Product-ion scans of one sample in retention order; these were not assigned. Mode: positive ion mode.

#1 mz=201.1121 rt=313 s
mz:81.0702 int:6 | mz:83.0493 int:6 | mz:95.0856 int:11 | mz:97.0648 int:10 | mz:99.0441 int:100 | mz:100.0476 int:7 | mz:103.0755 int:7 | mz:109.1013 int:9 | mz:115.0756 int:8 | mz:123.0805 int:11 | mz:128.9507 int:6 | mz:137.0963 int:12 | mz:155.1066 int:38 | mz:167.1062 int:7 | mz:183.1016 int:55 | mz:184.1050 int:8 | mz:197.0123 int:8 | mz:201.1118 int:11

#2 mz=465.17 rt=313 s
mz:83.0493 int:23 | mz:86.0966 int:21 | mz:105.0699 int:19 | mz:109.0649 int:21 | mz:123.0805 int:19 | mz:131.0854 int:20 | mz:151.0753 int:24 | mz:159.0809 int:21 | mz:189.0907 int:27 | mz:217.0861 int:20 | mz:295.1308 int:20 | mz:339.1591 int:24 | mz:341.1379 int:19 | mz:355.1545 int:21 | mz:431.1786 int:34 | mz:447.1656 int:38 | mz:447.3470 int:30 | mz:465.1683 int:100

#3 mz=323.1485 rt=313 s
mz:123.0804 int:17 | mz:145.1014 int:18 | mz:171.1167 int:18 | mz:175.1118 int:17 | mz:203.1066 int:19 | mz:217.1219 int:19 | mz:231.1018 int:18 | mz:245.1178 int:19 | mz:259.1332 int:23 | mz:261.1475 int:18 | mz:277.1430 int:19 | mz:287.1273 int:24 | mz:305.1385 int:30 | mz:305.1749 int:20 | mz:306.1356 int:26 | mz:306.1728 int:18 | mz:307.1533 int:20 | mz:323.1472 int:100

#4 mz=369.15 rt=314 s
mz:163.1326 int:50 | mz:189.0910 int:41 | mz:217.1229 int:44 | mz:243.1382 int:50 | mz:245.1165 int:38 | mz:259.1327 int:37 | mz:271.1327 int:44 | mz:287.1274 int:47 | mz:289.1429 int:76 | mz:305.1378 int:47 | mz:307.1531 int:50 | mz:317.1382 int:64 | mz:335.1112 int:59 | mz:335.1490 int:100 | mz:351.1439 int:45 | mz:352.1405 int:37 | mz:353.1599 int:69 | mz:369.1508 int:69

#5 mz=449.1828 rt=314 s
mz:81.0701 int:15 | mz:86.0966 int:15 | mz:93.0699 int:15 | mz:95.0493 int:16 | mz:119.0857 int:17 | mz:125.0599 int:18 | mz:137.0596 int:14 | mz:143.0861 int:14 | mz:175.0751 int:15 | mz:253.1237 int:16 | mz:386.1646 int:16 | mz:387.1802 int:18 | mz:413.1595 int:17 | mz:415.1342 int:16 | mz:415.1784 int:17 | mz:431.1715 int:23 | mz:447.3475 int:19 | mz:449.1874 int:100

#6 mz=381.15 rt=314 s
mz:173.0965 int:23 | mz:199.1114 int:22 | mz:229.1227 int:25 | mz:255.1376 int:25 | mz:257.1168 int:27 | mz:271.1326 int:26 | mz:273.1483 int:27 | mz:301.1425 int:38 | mz:317.1383 int:38 | mz:319.1538 int:37 | mz:329.1386 int:33 | mz:345.1336 int:24 | mz:347.1125 int:23 | mz:347.1492 int:47 | mz:363.1409 int:30 | mz:364.1377 int:24 | mz:365.1603 int:55 | mz:381.1526 int:100

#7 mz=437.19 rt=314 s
mz:89.0598 int:33 | mz:137.0598 int:21 | mz:173.0960 int:23 | mz:241.1224 int:21 | mz:267.1374 int:28 | mz:295.1318 int:21 | mz:355.1552 int:27 | mz:357.1326 int:30 | mz:357.1711 int:25 | mz:375.1414 int:29 | mz:385.1645 int:23 | mz:403.1305 int:33 | mz:403.1768 int:25 | mz:419.1753 int:37 | mz:420.1695 int:26 | mz:421.1488 int:25 | mz:421.1904 int:20 | mz:437.1859 int:100

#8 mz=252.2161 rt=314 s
mz:101.0596 int:63 | mz:104.1071 int:46 | mz:107.0854 int:59 | mz:119.0856 int:88 | mz:123.0807 int:54 | mz:133.1016 int:49 | mz:147.0805 int:83 | mz:149.0963 int:50 | mz:161.0960 int:66 | mz:165.0913 int:60 | mz:175.0755 int:65 | mz:175.1114 int:59 | mz:189.0914 int:69 | mz:193.0864 int:81 | mz:207.1013 int:72 | mz:217.1226 int:45 | mz:235.0960 int:60 | mz:235.1320 int:100

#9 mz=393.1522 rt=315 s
mz:145.1010 int:10 | mz:227.1072 int:10 | mz:241.1225 int:15 | mz:283.1328 int:13 | mz:285.1471 int:11 | mz:301.1428 int:10 | mz:311.1260 int:10 | mz:313.1429 int:11 | mz:329.1381 int:16 | mz:331.1547 int:15 | mz:341.1392 int:10 | mz:347.1472 int:14 | mz:357.1328 int:11 | mz:359.1489 int:15 | mz:375.1440 int:21 | mz:376.1393 int:11 | mz:377.1616 int:19 | mz:393.1530 int:100

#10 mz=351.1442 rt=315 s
mz:143.0856 int:15 | mz:157.1013 int:17 | mz:199.1118 int:16 | mz:203.1067 int:16 | mz:241.1227 int:15 | mz:243.1380 int:17 | mz:287.1271 int:24 | mz:289.1426 int:17 | mz:305.1381 int:23 | mz:315.1220 int:17 | mz:315.1588 int:15 | mz:317.1378 int:19 | mz:333.1333 int:33 | mz:333.1710 int:19 | mz:334.1314 int:21 | mz:334.1635 int:16 | mz:335.1495 int:28 | mz:351.1427 int:100

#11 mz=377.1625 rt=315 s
mz:95.0491 int:9 | mz:119.0855 int:9 | mz:123.0805 int:9 | mz:145.1015 int:9 | mz:157.1015 int:10 | mz:173.0964 int:11 | mz:199.1116 int:9 | mz:267.1377 int:10 | mz:285.1478 int:12 | mz:313.1426 int:21 | mz:331.1556 int:12 | mz:332.1506 int:10 | mz:341.1383 int:10 | mz:359.1112 int:9 | mz:359.1499 int:21 | mz:360.1458 int:12 | mz:360.1863 int:13 | mz:377.1584 int:100

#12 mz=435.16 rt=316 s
mz:109.0649 int:9 | mz:119.0856 int:11 | mz:123.0805 int:11 | mz:139.0755 int:9 | mz:159.1169 int:10 | mz:173.0962 int:10 | mz:253.1226 int:10 | mz:267.1370 int:10 | mz:283.1320 int:9 | mz:355.1540 int:11 | mz:371.1494 int:11 | mz:373.1640 int:14 | mz:399.1443 int:10 | mz:401.1599 int:11 | mz:403.1420 int:9 | mz:417.1505 int:15 | mz:419.1693 int:11 | mz:435.1614 int:100

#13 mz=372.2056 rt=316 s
mz:107.0854 int:18 | mz:109.0650 int:22 | mz:119.0859 int:20 | mz:173.0955 int:21 | mz:203.1066 int:21 | mz:231.1022 int:20 | mz:259.0968 int:18 | mz:273.1492 int:20 | mz:277.1065 int:18 | mz:291.1223 int:44 | mz:291.1587 int:20 | mz:309.1329 int:37 | mz:319.1221 int:27 | mz:319.1537 int:26 | mz:337.1276 int:46 | mz:337.1648 int:27 | mz:355.1401 int:22 | mz:372.2001 int:100

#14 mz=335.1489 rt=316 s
mz:145.1015 int:12 | mz:157.1012 int:10 | mz:159.1168 int:11 | mz:173.0958 int:13 | mz:187.1120 int:11 | mz:215.1069 int:12 | mz:229.1224 int:15 | mz:243.1394 int:13 | mz:271.1325 int:17 | mz:273.1484 int:11 | mz:287.1381 int:13 | mz:289.1435 int:22 | mz:290.1418 int:10 | mz:299.1286 int:11 | mz:317.1388 int:21 | mz:318.1365 int:17 | mz:318.1715 int:12 | mz:335.1474 int:100

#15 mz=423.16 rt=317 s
mz:109.0650 int:19 | mz:173.0960 int:16 | mz:213.1274 int:15 | mz:253.1227 int:15 | mz:297.1474 int:16 | mz:299.1270 int:18 | mz:315.1581 int:16 | mz:325.1421 int:18 | mz:341.1385 int:18 | mz:343.1538 int:29 | mz:359.1469 int:22 | mz:361.1641 int:25 | mz:371.1478 int:19 | mz:387.1398 int:22 | mz:389.1619 int:42 | mz:405.1520 int:26 | mz:407.1742 int:32 | mz:423.1616 int:100

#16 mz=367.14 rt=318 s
mz:163.1330 int:29 | mz:175.1113 int:22 | mz:203.1069 int:24 | mz:215.1066 int:24 | mz:229.1218 int:28 | mz:275.1274 int:24 | mz:287.1277 int:32 | mz:303.1225 int:29 | mz:303.1585 int:25 | mz:305.1376 int:37 | mz:331.1542 int:25 | mz:333.1328 int:47 | mz:333.1695 int:24 | mz:349.1290 int:32 | mz:349.1617 int:24 | mz:350.1631 int:33 | mz:351.1438 int:45 | mz:367.1364 int:100

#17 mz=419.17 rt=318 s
mz:83.0494 int:7 | mz:95.0492 int:8 | mz:109.0650 int:7 | mz:119.0858 int:7 | mz:121.0648 int:7 | mz:123.0807 int:7 | mz:145.1013 int:7 | mz:147.0806 int:10 | mz:157.1017 int:8 | mz:159.0807 int:9 | mz:173.0962 int:8 | mz:341.1384 int:7 | mz:355.1550 int:9 | mz:357.1676 int:8 | mz:401.1584 int:14 | mz:402.1554 int:10 | mz:403.1835 int:7 | mz:419.1749 int:100

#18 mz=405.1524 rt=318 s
mz:83.0495 int:7 | mz:93.0699 int:7 | mz:105.0701 int:7 | mz:111.0443 int:6 | mz:119.0854 int:8 | mz:199.1114 int:7 | mz:211.1117 int:7 | mz:216.1746 int:11 | mz:299.1275 int:8 | mz:313.1429 int:8 | mz:341.1391 int:7 | mz:359.1490 int:8 | mz:373.1274 int:7 | mz:387.1403 int:12 | mz:388.1407 int:7 | mz:388.1805 int:10 | mz:389.1621 int:8 | mz:405.1527 int:100

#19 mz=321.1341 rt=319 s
mz:157.1011 int:13 | mz:173.0960 int:14 | mz:173.1326 int:12 | mz:175.1119 int:14 | mz:187.1126 int:16 | mz:215.1069 int:17 | mz:229.1227 int:18 | mz:257.1172 int:17 | mz:257.1534 int:16 | mz:275.1275 int:22 | mz:275.1639 int:13 | mz:276.1592 int:13 | mz:285.1487 int:13 | mz:303.1223 int:26 | mz:303.1584 int:32 | mz:304.1202 int:16 | mz:304.1564 int:20 | mz:321.1316 int:100

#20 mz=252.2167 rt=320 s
mz:93.0700 int:58 | mz:105.0699 int:57 | mz:107.0857 int:74 | mz:119.0856 int:81 | mz:121.1014 int:55 | mz:133.1016 int:59 | mz:147.0808 int:87 | mz:147.1176 int:60 | mz:151.0755 int:63 | mz:165.0910 int:71 | mz:175.0758 int:59 | mz:189.1275 int:57 | mz:193.0863 int:89 | mz:207.1017 int:91 | mz:207.1381 int:56 | mz:217.1226 int:58 | mz:235.0952 int:66 | mz:235.1320 int:100

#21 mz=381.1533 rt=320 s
mz:171.1169 int:23 | mz:173.0967 int:24 | mz:215.1075 int:23 | mz:229.1227 int:29 | mz:243.1385 int:23 | mz:257.1181 int:29 | mz:271.1321 int:28 | mz:299.1273 int:29 | mz:301.1429 int:36 | mz:317.1385 int:38 | mz:319.1541 int:31 | mz:329.1380 int:27 | mz:335.1492 int:24 | mz:347.1493 int:51 | mz:363.1422 int:40 | mz:364.1403 int:30 | mz:365.1601 int:55 | mz:381.1522 int:100

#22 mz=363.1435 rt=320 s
mz:123.0804 int:10 | mz:169.1013 int:9 | mz:171.1171 int:9 | mz:173.0963 int:10 | mz:201.0911 int:9 | mz:229.1225 int:12 | mz:253.1221 int:9 | mz:299.1274 int:15 | mz:299.1635 int:13 | mz:317.1382 int:14 | mz:318.1374 int:10 | mz:327.1600 int:9 | mz:345.1321 int:17 | mz:345.1658 int:12 | mz:346.1315 int:10 | mz:346.1682 int:13 | mz:347.1493 int:13 | mz:363.1424 int:100

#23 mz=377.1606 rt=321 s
mz:93.0700 int:13 | mz:95.0491 int:12 | mz:119.0855 int:9 | mz:147.0801 int:8 | mz:157.1013 int:10 | mz:213.1274 int:8 | mz:225.1279 int:8 | mz:271.1324 int:9 | mz:285.1476 int:10 | mz:295.1324 int:8 | mz:313.1429 int:15 | mz:315.1573 int:8 | mz:331.1541 int:13 | mz:332.1526 int:10 | mz:341.1380 int:14 | mz:359.1498 int:20 | mz:360.1457 int:15 | mz:377.1588 int:100

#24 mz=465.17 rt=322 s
mz:83.0493 int:21 | mz:93.0703 int:20 | mz:109.0648 int:20 | mz:161.0963 int:25 | mz:201.0910 int:21 | mz:215.1075 int:23 | mz:253.1232 int:22 | mz:367.1527 int:25 | mz:371.1497 int:20 | mz:385.1656 int:30 | mz:402.1612 int:23 | mz:403.1756 int:32 | mz:413.1610 int:28 | mz:431.1725 int:32 | mz:433.1498 int:28 | mz:447.3470 int:24 | mz:449.1830 int:31 | mz:465.1710 int:100

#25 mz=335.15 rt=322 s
mz:119.0855 int:10 | mz:123.0803 int:10 | mz:145.1017 int:13 | mz:147.0806 int:11 | mz:157.1012 int:12 | mz:171.1174 int:12 | mz:197.1329 int:10 | mz:215.1070 int:12 | mz:229.1235 int:17 | mz:243.1385 int:12 | mz:255.1377 int:11 | mz:271.1325 int:25 | mz:273.1488 int:11 | mz:289.1425 int:20 | mz:299.1273 int:14 | mz:317.1390 int:21 | mz:318.1368 int:15 | mz:335.1473 int:100

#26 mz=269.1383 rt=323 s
mz:93.0697 int:12 | mz:97.0649 int:12 | mz:105.0700 int:12 | mz:107.0858 int:14 | mz:109.0648 int:12 | mz:123.0805 int:12 | mz:139.0753 int:12 | mz:149.0964 int:12 | mz:163.0757 int:13 | mz:163.1115 int:12 | mz:165.0910 int:13 | mz:167.0708 int:27 | mz:191.1068 int:12 | mz:205.1231 int:21 | mz:223.1333 int:25 | mz:233.1169 int:18 | mz:251.1275 int:49 | mz:269.1368 int:100

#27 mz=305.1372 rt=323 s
mz:93.0699 int:10 | mz:109.0647 int:10 | mz:119.0858 int:10 | mz:143.0860 int:8 | mz:157.1015 int:10 | mz:171.1165 int:14 | mz:185.0965 int:9 | mz:199.1116 int:12 | mz:201.1272 int:8 | mz:213.1272 int:8 | mz:245.1181 int:8 | mz:259.1319 int:14 | mz:260.1290 int:10 | mz:287.1281 int:12 | mz:287.1649 int:11 | mz:288.1242 int:11 | mz:288.1618 int:9 | mz:305.1361 int:100

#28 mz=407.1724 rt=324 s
mz:107.0857 int:12 | mz:119.0855 int:12 | mz:159.0805 int:12 | mz:171.1169 int:14 | mz:255.1373 int:13 | mz:269.1534 int:12 | mz:311.1281 int:12 | mz:325.1426 int:14 | mz:327.1590 int:14 | mz:343.1551 int:20 | mz:345.1330 int:17 | mz:361.1638 int:13 | mz:372.1497 int:13 | mz:373.1668 int:14 | mz:389.1608 int:22 | mz:390.1570 int:13 | mz:391.1327 int:19 | mz:407.1690 int:100

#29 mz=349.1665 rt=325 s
mz:107.0856 int:43 | mz:171.1163 int:49 | mz:187.1120 int:39 | mz:199.1113 int:42 | mz:259.1327 int:43 | mz:269.1163 int:39 | mz:271.1326 int:47 | mz:287.1278 int:73 | mz:289.1426 int:55 | mz:305.1385 int:61 | mz:315.1218 int:49 | mz:315.1583 int:52 | mz:317.1383 int:59 | mz:333.1335 int:83 | mz:333.1700 int:39 | mz:334.1341 int:43 | mz:334.1685 int:60 | mz:335.1490 int:100

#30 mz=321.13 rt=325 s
mz:119.0853 int:12 | mz:157.1013 int:14 | mz:159.1173 int:13 | mz:171.1169 int:14 | mz:173.0962 int:15 | mz:187.1120 int:13 | mz:215.1068 int:16 | mz:218.1327 int:13 | mz:229.1234 int:16 | mz:257.1181 int:16 | mz:257.1526 int:14 | mz:275.1275 int:18 | mz:275.1642 int:12 | mz:276.1600 int:13 | mz:303.1263 int:24 | mz:303.1561 int:24 | mz:304.1566 int:18 | mz:321.1314 int:100

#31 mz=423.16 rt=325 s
mz:119.0854 int:17 | mz:145.1010 int:17 | mz:157.1012 int:16 | mz:271.1327 int:19 | mz:297.1474 int:22 | mz:299.1273 int:18 | mz:301.1433 int:22 | mz:313.1433 int:18 | mz:325.1441 int:16 | mz:343.1544 int:25 | mz:359.1475 int:19 | mz:361.1663 int:27 | mz:371.1502 int:17 | mz:387.1401 int:21 | mz:389.1614 int:40 | mz:405.1496 int:32 | mz:407.1743 int:32 | mz:423.1593 int:100

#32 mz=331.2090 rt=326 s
mz:185.1149 int:2 | mz:331.2086 int:100

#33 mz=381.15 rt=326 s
mz:157.1013 int:26 | mz:171.1169 int:28 | mz:173.0961 int:26 | mz:215.1075 int:27 | mz:229.1220 int:36 | mz:255.1379 int:26 | mz:273.1481 int:27 | mz:301.1429 int:43 | mz:303.1225 int:25 | mz:317.1383 int:44 | mz:319.1537 int:45 | mz:329.1378 int:33 | mz:345.1331 int:27 | mz:345.1701 int:27 | mz:347.1491 int:64 | mz:363.1436 int:39 | mz:365.1598 int:57 | mz:381.1514 int:100

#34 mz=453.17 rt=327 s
mz:109.0649 int:31 | mz:111.0441 int:33 | mz:189.0909 int:35 | mz:211.1115 int:37 | mz:313.1431 int:32 | mz:327.1586 int:41 | mz:329.1385 int:30 | mz:355.1554 int:48 | mz:373.1660 int:48 | mz:389.1591 int:35 | mz:391.1385 int:36 | mz:401.1597 int:61 | mz:419.1293 int:33 | mz:419.1755 int:57 | mz:435.1678 int:34 | mz:437.1873 int:47 | mz:447.3445 int:41 | mz:453.1677 int:100

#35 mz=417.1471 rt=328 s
mz:81.0698 int:8 | mz:93.0695 int:8 | mz:95.0487 int:8 | mz:99.0438 int:9 | mz:107.0848 int:9 | mz:109.0643 int:11 | mz:121.0644 int:9 | mz:123.0796 int:8 | mz:145.1006 int:9 | mz:149.0950 int:9 | mz:161.0952 int:11 | mz:187.1107 int:9 | mz:189.0898 int:9 | mz:211.1114 int:8 | mz:377.1182 int:9 | mz:383.1292 int:12 | mz:399.1397 int:9 | mz:417.1493 int:100

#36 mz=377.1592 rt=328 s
mz:83.0494 int:9 | mz:105.0700 int:11 | mz:119.0855 int:9 | mz:123.0803 int:11 | mz:159.1171 int:11 | mz:169.1012 int:9 | mz:171.1170 int:10 | mz:183.1168 int:10 | mz:267.1375 int:9 | mz:269.1532 int:9 | mz:271.1327 int:12 | mz:285.1481 int:12 | mz:313.1427 int:16 | mz:331.1534 int:12 | mz:332.1522 int:10 | mz:359.1475 int:19 | mz:360.1449 int:13 | mz:377.1584 int:100

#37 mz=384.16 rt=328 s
mz:201.0911 int:40 | mz:203.1069 int:39 | mz:215.1071 int:39 | mz:229.1224 int:45 | mz:243.1375 int:36 | mz:261.1115 int:37 | mz:275.1273 int:52 | mz:285.1478 int:54 | mz:303.1221 int:72 | mz:303.1583 int:78 | mz:321.1331 int:70 | mz:321.1698 int:49 | mz:331.1172 int:44 | mz:331.1540 int:73 | mz:349.1276 int:93 | mz:349.1652 int:100 | mz:367.1355 int:87 | mz:367.1807 int:61

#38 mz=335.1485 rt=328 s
mz:107.0857 int:11 | mz:119.0856 int:12 | mz:157.1011 int:12 | mz:159.1170 int:12 | mz:164.0707 int:12 | mz:187.1124 int:17 | mz:211.1119 int:12 | mz:215.1066 int:12 | mz:229.1224 int:22 | mz:243.1382 int:17 | mz:271.1327 int:24 | mz:289.1435 int:22 | mz:299.1270 int:14 | mz:317.1388 int:28 | mz:318.1339 int:12 | mz:318.1716 int:12 | mz:319.1539 int:12 | mz:335.1477 int:100

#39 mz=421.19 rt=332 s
mz:109.0648 int:23 | mz:119.0856 int:20 | mz:135.0803 int:22 | mz:173.0961 int:20 | mz:199.1123 int:18 | mz:295.1322 int:21 | mz:341.1371 int:23 | mz:343.1564 int:24 | mz:357.1697 int:22 | mz:358.1702 int:19 | mz:359.1486 int:24 | mz:385.1668 int:28 | mz:387.1433 int:25 | mz:403.1286 int:30 | mz:403.1759 int:26 | mz:404.1728 int:29 | mz:405.1518 int:33 | mz:421.1896 int:100

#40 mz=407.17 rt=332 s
mz:107.0855 int:15 | mz:109.0651 int:14 | mz:185.0961 int:14 | mz:216.1747 int:34 | mz:217.1785 int:12 | mz:297.1473 int:15 | mz:325.1425 int:12 | mz:327.1590 int:13 | mz:343.1536 int:21 | mz:361.1648 int:14 | mz:371.1480 int:13 | mz:373.1281 int:13 | mz:373.1691 int:16 | mz:389.1604 int:22 | mz:390.1570 int:17 | mz:390.2007 int:14 | mz:391.1320 int:15 | mz:407.1678 int:100

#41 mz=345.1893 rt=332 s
mz:99.0439 int:1 | mz:105.0702 int:1 | mz:119.0854 int:1 | mz:123.0440 int:1 | mz:133.1012 int:1 | mz:157.1010 int:1 | mz:185.1149 int:42 | mz:186.1183 int:4 | mz:187.1120 int:1 | mz:189.0910 int:1 | mz:273.1672 int:1 | mz:281.1524 int:1 | mz:299.1635 int:1 | mz:311.1120 int:1 | mz:311.1483 int:1 | mz:327.1602 int:1 | mz:328.1554 int:1 | mz:345.1890 int:100

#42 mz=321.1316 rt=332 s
mz:105.0701 int:12 | mz:121.1012 int:12 | mz:145.1011 int:15 | mz:159.0807 int:12 | mz:161.0962 int:13 | mz:171.1171 int:17 | mz:173.0963 int:13 | mz:187.1121 int:13 | mz:201.1283 int:11 | mz:215.1083 int:16 | mz:229.1226 int:14 | mz:257.1527 int:21 | mz:275.1271 int:17 | mz:275.1639 int:14 | mz:303.1237 int:17 | mz:303.1592 int:19 | mz:304.1551 int:18 | mz:321.1316 int:100

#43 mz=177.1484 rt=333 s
mz:88.0216 int:2 | mz:91.0543 int:27 | mz:93.0700 int:1 | mz:101.0962 int:8 | mz:117.0701 int:2 | mz:119.0492 int:100 | mz:128.9508 int:6 | mz:131.0857 int:4 | mz:135.0803 int:2 | mz:135.9454 int:3 | mz:143.0149 int:1 | mz:146.9609 int:4 | mz:149.0234 int:6 | mz:149.0599 int:2 | mz:149.0963 int:3 | mz:153.9560 int:2 | mz:159.0806 int:2

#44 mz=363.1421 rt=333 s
mz:107.0856 int:10 | mz:119.0856 int:10 | mz:157.1010 int:10 | mz:171.1170 int:15 | mz:173.0962 int:11 | mz:185.0960 int:11 | mz:215.1068 int:10 | mz:257.1172 int:10 | mz:271.1327 int:13 | mz:299.1272 int:13 | mz:299.1635 int:14 | mz:301.1429 int:11 | mz:317.1388 int:16 | mz:345.1344 int:20 | mz:345.1672 int:20 | mz:346.1681 int:17 | mz:347.1495 int:14 | mz:363.1418 int:100

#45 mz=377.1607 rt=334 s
mz:95.0491 int:10 | mz:107.0857 int:10 | mz:109.0650 int:10 | mz:119.0857 int:10 | mz:163.0757 int:9 | mz:183.1166 int:9 | mz:253.1225 int:10 | mz:267.1379 int:9 | mz:269.1528 int:9 | mz:271.1324 int:9 | mz:285.1480 int:15 | mz:313.1436 int:15 | mz:315.1579 int:10 | mz:331.1542 int:17 | mz:341.1407 int:12 | mz:359.1504 int:20 | mz:360.1451 int:16 | mz:377.1588 int:100

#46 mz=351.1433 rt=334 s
mz:159.1173 int:20 | mz:171.1172 int:24 | mz:173.0968 int:24 | mz:227.1071 int:20 | mz:243.1378 int:20 | mz:245.1172 int:23 | mz:259.1319 int:21 | mz:287.1273 int:26 | mz:289.1427 int:25 | mz:305.1380 int:23 | mz:315.1221 int:20 | mz:315.1586 int:22 | mz:317.1378 int:24 | mz:333.1336 int:32 | mz:334.1330 int:21 | mz:334.1683 int:21 | mz:335.1488 int:40 | mz:351.1422 int:100

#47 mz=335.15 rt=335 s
mz:119.0858 int:9 | mz:145.1016 int:13 | mz:157.1016 int:10 | mz:161.0963 int:12 | mz:201.1276 int:10 | mz:215.1066 int:12 | mz:229.1220 int:26 | mz:243.1382 int:14 | mz:257.1173 int:11 | mz:271.1326 int:19 | mz:273.1491 int:10 | mz:289.1428 int:21 | mz:317.1382 int:25 | mz:317.1758 int:11 | mz:318.1386 int:13 | mz:318.1730 int:12 | mz:319.1540 int:11 | mz:335.1474 int:100

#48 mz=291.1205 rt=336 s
mz:113.0593 int:6 | mz:131.0851 int:6 | mz:135.0801 int:6 | mz:157.1013 int:8 | mz:159.1171 int:6 | mz:171.1167 int:8 | mz:185.0959 int:6 | mz:185.1321 int:7 | mz:187.1115 int:6 | mz:203.1063 int:7 | mz:245.1168 int:9 | mz:245.1529 int:8 | mz:246.1130 int:7 | mz:273.1130 int:7 | mz:273.1485 int:8 | mz:274.1079 int:10 | mz:274.1439 int:7 | mz:291.1199 int:100

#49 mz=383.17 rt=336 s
mz:173.0962 int:43 | mz:229.1223 int:47 | mz:257.1534 int:44 | mz:259.1324 int:52 | mz:285.1481 int:49 | mz:301.1425 int:54 | mz:303.1220 int:70 | mz:303.1582 int:73 | mz:319.1534 int:50 | mz:321.1330 int:67 | mz:321.1699 int:47 | mz:331.1538 int:70 | mz:349.1272 int:100 | mz:349.1653 int:100 | mz:366.1617 int:43 | mz:367.1354 int:72 | mz:367.1786 int:59 | mz:383.1705 int:67

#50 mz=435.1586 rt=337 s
mz:83.0493 int:11 | mz:93.0700 int:10 | mz:95.0492 int:16 | mz:109.0650 int:10 | mz:119.0856 int:12 | mz:121.0650 int:10 | mz:133.1012 int:10 | mz:215.1079 int:10 | mz:281.1534 int:10 | mz:327.1604 int:11 | mz:355.1539 int:10 | mz:371.1481 int:10 | mz:373.1648 int:10 | mz:401.1589 int:17 | mz:403.1381 int:11 | mz:417.1563 int:15 | mz:419.1700 int:13 | mz:435.1584 int:100

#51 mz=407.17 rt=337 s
mz:95.0857 int:16 | mz:107.0858 int:16 | mz:171.1171 int:15 | mz:199.1119 int:15 | mz:225.1277 int:13 | mz:229.1223 int:15 | mz:283.1330 int:17 | mz:297.1472 int:16 | mz:327.1593 int:22 | mz:343.1540 int:23 | mz:345.1330 int:14 | mz:371.1497 int:16 | mz:373.1663 int:13 | mz:389.1612 int:34 | mz:390.1605 int:17 | mz:391.1386 int:15 | mz:391.1768 int:16 | mz:407.1689 int:100

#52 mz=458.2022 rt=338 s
mz:95.0493 int:62 | mz:99.0440 int:64 | mz:107.0854 int:71 | mz:109.0650 int:65 | mz:119.0858 int:61 | mz:121.0647 int:60 | mz:123.0808 int:58 | mz:159.0807 int:56 | mz:161.0963 int:58 | mz:317.1380 int:65 | mz:359.1476 int:67 | mz:363.1444 int:58 | mz:377.1625 int:96 | mz:387.1446 int:58 | mz:405.1551 int:65 | mz:417.1506 int:84 | mz:423.1646 int:100 | mz:447.3464 int:74

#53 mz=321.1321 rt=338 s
mz:119.0852 int:13 | mz:147.0806 int:12 | mz:157.1013 int:13 | mz:159.1172 int:12 | mz:171.1167 int:13 | mz:176.1065 int:14 | mz:187.1116 int:14 | mz:229.1234 int:12 | mz:257.1171 int:13 | mz:257.1540 int:20 | mz:275.1290 int:13 | mz:285.1481 int:14 | mz:303.1233 int:17 | mz:303.1591 int:29 | mz:304.1191 int:14 | mz:304.1572 int:20 | mz:304.1878 int:21 | mz:321.1311 int:100

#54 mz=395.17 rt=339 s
mz:229.1228 int:31 | mz:271.1333 int:26 | mz:285.1485 int:26 | mz:287.1313 int:27 | mz:297.1476 int:29 | mz:313.1430 int:31 | mz:315.1591 int:41 | mz:331.1543 int:47 | mz:333.1701 int:31 | mz:343.1542 int:27 | mz:359.1482 int:28 | mz:361.1265 int:43 | mz:361.1667 int:68 | mz:377.1611 int:41 | mz:378.1574 int:30 | mz:379.1314 int:43 | mz:379.1820 int:51 | mz:395.1678 int:100

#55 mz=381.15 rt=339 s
mz:157.1018 int:28 | mz:185.1321 int:27 | mz:203.1066 int:27 | mz:213.1273 int:28 | mz:229.1224 int:41 | mz:271.1328 int:32 | mz:273.1477 int:27 | mz:299.1274 int:29 | mz:301.1426 int:46 | mz:317.1387 int:32 | mz:319.1535 int:36 | mz:329.1377 int:34 | mz:335.1506 int:27 | mz:345.1709 int:31 | mz:347.1493 int:75 | mz:363.1426 int:32 | mz:365.1599 int:59 | mz:381.1516 int:100

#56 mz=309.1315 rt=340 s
mz:133.1013 int:21 | mz:161.0961 int:19 | mz:163.1327 int:40 | mz:175.1111 int:19 | mz:187.1123 int:25 | mz:189.0912 int:19 | mz:203.1068 int:25 | mz:217.1228 int:28 | mz:245.1169 int:22 | mz:263.1269 int:26 | mz:273.1123 int:19 | mz:275.1285 int:19 | mz:291.1227 int:31 | mz:291.1594 int:18 | mz:292.1205 int:18 | mz:292.1555 int:23 | mz:293.1370 int:38 | mz:309.1310 int:100

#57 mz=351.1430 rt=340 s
mz:145.1014 int:18 | mz:199.1119 int:17 | mz:227.1075 int:16 | mz:241.1228 int:18 | mz:243.1386 int:20 | mz:259.1324 int:17 | mz:271.1327 int:17 | mz:287.1277 int:26 | mz:287.1633 int:17 | mz:289.1433 int:24 | mz:305.1380 int:21 | mz:315.1214 int:16 | mz:317.1386 int:25 | mz:333.1326 int:30 | mz:333.1697 int:23 | mz:334.1681 int:18 | mz:335.1488 int:34 | mz:351.1414 int:100

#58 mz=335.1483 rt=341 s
mz:119.0854 int:12 | mz:135.0802 int:13 | mz:161.0967 int:13 | mz:169.1011 int:12 | mz:187.1118 int:12 | mz:201.1269 int:12 | mz:225.1283 int:13 | mz:229.1219 int:17 | mz:243.1381 int:23 | mz:257.1150 int:13 | mz:271.1328 int:18 | mz:273.1472 int:13 | mz:289.1435 int:22 | mz:317.1381 int:25 | mz:317.1753 int:12 | mz:318.1403 int:15 | mz:318.1706 int:13 | mz:335.1472 int:100

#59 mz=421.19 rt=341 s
mz:95.0492 int:13 | mz:119.0856 int:13 | mz:145.1013 int:15 | mz:173.0962 int:12 | mz:209.1317 int:13 | mz:241.1216 int:13 | mz:269.1537 int:13 | mz:313.1436 int:14 | mz:343.1537 int:13 | mz:357.1324 int:14 | mz:357.1709 int:18 | mz:359.1496 int:14 | mz:385.1655 int:17 | mz:387.1436 int:14 | mz:403.1785 int:20 | mz:405.1469 int:20 | mz:405.1928 int:14 | mz:421.1937 int:100

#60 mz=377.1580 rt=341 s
mz:83.0493 int:8 | mz:157.1012 int:9 | mz:173.0960 int:10 | mz:211.1122 int:10 | mz:253.1226 int:9 | mz:267.1374 int:9 | mz:269.1533 int:8 | mz:271.1341 int:10 | mz:285.1479 int:11 | mz:313.1423 int:18 | mz:314.1431 int:9 | mz:331.1553 int:13 | mz:341.1393 int:10 | mz:343.1531 int:9 | mz:359.1494 int:19 | mz:360.1449 int:9 | mz:360.1834 int:11 | mz:377.1583 int:100

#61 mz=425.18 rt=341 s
mz:109.0649 int:43 | mz:199.1444 int:88 | mz:215.1067 int:38 | mz:255.1375 int:40 | mz:299.1639 int:42 | mz:301.1430 int:46 | mz:327.1217 int:40 | mz:327.1588 int:54 | mz:345.1388 int:52 | mz:345.1679 int:63 | mz:363.1408 int:54 | mz:363.1835 int:45 | mz:373.1677 int:64 | mz:391.1322 int:76 | mz:391.1798 int:100 | mz:409.1400 int:60 | mz:409.1876 int:46 | mz:425.1747 int:83

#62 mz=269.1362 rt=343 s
mz:81.0701 int:6 | mz:105.0700 int:7 | mz:107.0855 int:7 | mz:109.0648 int:7 | mz:119.0856 int:6 | mz:121.1013 int:8 | mz:123.0805 int:7 | mz:135.0805 int:7 | mz:149.0960 int:8 | mz:163.1121 int:5 | mz:191.1067 int:8 | mz:203.0852 int:6 | mz:205.1227 int:6 | mz:233.1173 int:6 | mz:235.1328 int:7 | mz:251.1275 int:7 | mz:253.1429 int:7 | mz:269.1360 int:100

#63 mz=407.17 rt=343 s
mz:183.1171 int:11 | mz:195.1167 int:11 | mz:241.1224 int:12 | mz:255.1375 int:12 | mz:297.1480 int:12 | mz:315.1583 int:13 | mz:327.1576 int:12 | mz:343.1549 int:14 | mz:345.1688 int:13 | mz:355.1530 int:13 | mz:361.1647 int:16 | mz:371.1478 int:14 | mz:373.1669 int:16 | mz:389.1589 int:21 | mz:390.1588 int:11 | mz:391.1360 int:12 | mz:391.1814 int:20 | mz:407.1683 int:100

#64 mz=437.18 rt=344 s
mz:105.0698 int:20 | mz:185.0961 int:21 | mz:203.1069 int:19 | mz:311.1628 int:20 | mz:313.1429 int:24 | mz:315.1584 int:22 | mz:339.1584 int:22 | mz:357.1698 int:44 | mz:373.1651 int:20 | mz:375.1823 int:31 | mz:385.1651 int:26 | mz:391.1742 int:25 | mz:403.1362 int:25 | mz:403.1804 int:42 | mz:419.1718 int:37 | mz:420.1693 int:21 | mz:421.1873 int:27 | mz:437.1822 int:100

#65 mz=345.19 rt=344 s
mz:83.0494 int:1 | mz:87.0440 int:1 | mz:107.0855 int:1 | mz:109.0649 int:2 | mz:121.1015 int:1 | mz:131.0856 int:1 | mz:135.0807 int:1 | mz:147.0811 int:1 | mz:173.0962 int:1 | mz:185.1149 int:30 | mz:186.1184 int:3 | mz:213.1471 int:2 | mz:265.1439 int:1 | mz:299.1644 int:2 | mz:311.1482 int:2 | mz:327.1605 int:1 | mz:328.1555 int:2 | mz:345.1895 int:100

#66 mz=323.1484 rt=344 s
mz:119.0854 int:17 | mz:163.1330 int:17 | mz:187.1113 int:17 | mz:189.0909 int:17 | mz:199.1116 int:17 | mz:217.1223 int:23 | mz:231.1367 int:20 | mz:245.1173 int:18 | mz:259.1331 int:31 | mz:277.1440 int:23 | mz:287.1284 int:19 | mz:289.1425 int:17 | mz:305.1377 int:35 | mz:306.1370 int:21 | mz:306.1713 int:16 | mz:307.1177 int:17 | mz:307.1536 int:21 | mz:323.1472 int:100

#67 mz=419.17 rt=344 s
mz:95.0491 int:7 | mz:105.0699 int:8 | mz:107.0856 int:7 | mz:109.0647 int:7 | mz:119.0854 int:9 | mz:123.0807 int:8 | mz:157.1010 int:8 | mz:171.1168 int:7 | mz:195.1166 int:9 | mz:239.1062 int:8 | mz:339.1588 int:9 | mz:355.1537 int:11 | mz:357.1689 int:9 | mz:373.1653 int:8 | mz:385.1661 int:7 | mz:401.1574 int:13 | mz:402.1574 int:8 | mz:419.1684 int:100

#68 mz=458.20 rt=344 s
mz:83.0494 int:57 | mz:86.0966 int:62 | mz:93.0700 int:54 | mz:95.0493 int:69 | mz:107.0855 int:54 | mz:109.0649 int:68 | mz:123.0804 int:53 | mz:133.1013 int:63 | mz:145.1013 int:55 | mz:159.0803 int:56 | mz:317.1398 int:57 | mz:345.1341 int:54 | mz:359.1497 int:75 | mz:363.1454 int:55 | mz:377.1595 int:53 | mz:405.1520 int:97 | mz:423.1649 int:100 | mz:447.3476 int:69

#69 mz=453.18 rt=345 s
mz:109.0646 int:47 | mz:111.0442 int:49 | mz:123.0802 int:45 | mz:157.1013 int:47 | mz:159.1169 int:45 | mz:177.0912 int:48 | mz:255.1380 int:50 | mz:313.1432 int:61 | mz:325.1435 int:50 | mz:327.1588 int:62 | mz:329.1376 int:52 | mz:355.1530 int:80 | mz:373.1644 int:91 | mz:377.1609 int:48 | mz:391.1768 int:68 | mz:401.1562 int:75 | mz:419.1731 int:100 | mz:435.1638 int:47

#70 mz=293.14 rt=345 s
mz:83.0493 int:21 | mz:101.0597 int:18 | mz:105.0698 int:17 | mz:119.0857 int:17 | mz:137.0963 int:20 | mz:159.1167 int:20 | mz:166.1228 int:18 | mz:173.0961 int:16 | mz:187.1118 int:24 | mz:215.1072 int:16 | mz:229.1221 int:24 | mz:233.1174 int:15 | mz:247.1322 int:19 | mz:248.1290 int:19 | mz:275.1275 int:26 | mz:276.1240 int:24 | mz:276.1597 int:16 | mz:293.1365 int:100

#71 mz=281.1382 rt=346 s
mz:109.0648 int:23 | mz:119.0855 int:24 | mz:131.1068 int:44 | mz:133.1009 int:23 | mz:147.0807 int:22 | mz:147.1168 int:23 | mz:161.0960 int:21 | mz:163.1119 int:23 | mz:175.1114 int:26 | mz:189.1272 int:19 | mz:203.1067 int:29 | mz:217.1226 int:30 | mz:235.1330 int:33 | mz:263.1283 int:38 | mz:264.1595 int:22 | mz:265.1420 int:21 | mz:265.2014 int:24 | mz:281.1367 int:100

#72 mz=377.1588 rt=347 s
mz:145.1013 int:8 | mz:157.1012 int:9 | mz:173.0962 int:9 | mz:206.1543 int:26 | mz:211.1122 int:11 | mz:225.1273 int:8 | mz:269.1537 int:8 | mz:285.1479 int:10 | mz:313.1432 int:17 | mz:317.1385 int:8 | mz:331.1536 int:15 | mz:341.1372 int:12 | mz:343.1554 int:9 | mz:359.1493 int:16 | mz:359.1863 int:8 | mz:360.1846 int:8 | mz:361.1659 int:12 | mz:377.1576 int:100

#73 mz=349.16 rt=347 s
mz:144.0656 int:39 | mz:145.1015 int:15 | mz:157.1015 int:17 | mz:159.1168 int:15 | mz:173.0966 int:16 | mz:225.1277 int:17 | mz:243.1370 int:17 | mz:257.1545 int:19 | mz:266.1759 int:17 | mz:271.1331 int:16 | mz:285.1484 int:28 | mz:303.1580 int:20 | mz:313.1422 int:19 | mz:331.1541 int:33 | mz:332.1511 int:17 | mz:333.1355 int:18 | mz:333.1654 int:17 | mz:349.1637 int:100

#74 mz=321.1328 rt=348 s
mz:119.0855 int:10 | mz:145.1010 int:10 | mz:157.1010 int:13 | mz:159.1171 int:13 | mz:171.1171 int:10 | mz:173.0958 int:10 | mz:187.1122 int:11 | mz:215.1070 int:11 | mz:229.1225 int:11 | mz:257.1168 int:12 | mz:257.1534 int:15 | mz:275.1316 int:11 | mz:275.1637 int:13 | mz:285.1478 int:12 | mz:303.1225 int:15 | mz:303.1587 int:20 | mz:304.1570 int:12 | mz:321.1310 int:100

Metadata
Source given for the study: environmental samples
Mass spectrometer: Q Exactive
Preparation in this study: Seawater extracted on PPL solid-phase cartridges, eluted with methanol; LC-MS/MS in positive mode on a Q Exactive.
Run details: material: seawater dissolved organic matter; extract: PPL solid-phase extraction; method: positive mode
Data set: Marine DOM Hawaii K-Bay Survey
